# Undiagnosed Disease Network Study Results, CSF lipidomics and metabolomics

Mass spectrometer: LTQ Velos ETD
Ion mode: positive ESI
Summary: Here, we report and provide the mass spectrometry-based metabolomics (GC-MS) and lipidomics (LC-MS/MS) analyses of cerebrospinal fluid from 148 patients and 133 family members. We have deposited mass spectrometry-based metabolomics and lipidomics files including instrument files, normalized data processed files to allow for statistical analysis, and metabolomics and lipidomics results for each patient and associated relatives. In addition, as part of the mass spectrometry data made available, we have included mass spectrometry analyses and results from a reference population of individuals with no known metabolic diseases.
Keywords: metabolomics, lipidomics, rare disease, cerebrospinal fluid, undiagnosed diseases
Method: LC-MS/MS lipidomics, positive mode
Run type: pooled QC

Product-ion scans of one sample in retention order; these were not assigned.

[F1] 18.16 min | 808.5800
+++, over 50% | 184.0324
++, 15 to 50% | 726.6549
+, up to 15% | 185.0257; 186.0412; 667.6739; 725.7633; 790.6988

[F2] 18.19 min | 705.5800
+++, over 50% | 184.0742
++, 15 to 50% | 185.0777
+, up to 15% | 186.0785

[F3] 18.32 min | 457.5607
+++, over 50% | 120.9958

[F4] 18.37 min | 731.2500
+++, over 50% | 184.0860; 682.2338
++, 15 to 50% | 681.2922
+, up to 15% | 185.0653; 237.0632; 712.6921

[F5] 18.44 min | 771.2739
+++, over 50% | 162.9562; 184.0740
++, 15 to 50% | 711.4342; 712.4382
+, up to 15% | 549.4886; 550.5011

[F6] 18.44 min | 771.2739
+++, over 50% | 711.4709; 712.4737
+, up to 15% | 184.0367; 587.4767

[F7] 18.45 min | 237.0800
+++, over 50% | 219.1694
++, 15 to 50% | 104.1097; 138.1217; 179.0968
+, up to 15% | 123.0401; 125.0679; 135.1739; 137.1713; 159.0562; 180.1871; 194.2340; 195.1935; 209.2231; 220.1597

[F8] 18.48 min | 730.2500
+++, over 50% | 681.1750
++, 15 to 50% | 184.0586
+, up to 15% | 237.0986

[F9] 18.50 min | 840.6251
+++, over 50% | 655.5662; 782.5585
++, 15 to 50% | 755.5731
+, up to 15% | 478.4706; 526.3890; 780.7090; 781.5960; 822.9255

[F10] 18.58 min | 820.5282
+++, over 50% | 162.9563; 184.0741; 761.4521
+, up to 15% | 262.2540; 313.2752; 343.1960; 599.5062; 637.4647; 820.5253

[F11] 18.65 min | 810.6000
+++, over 50% | 184.0521
++, 15 to 50% | 185.0118; 415.2322
+, up to 15% | 186.0374; 810.6058

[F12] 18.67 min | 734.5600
+++, over 50% | 184.0452
++, 15 to 50% | 185.0190
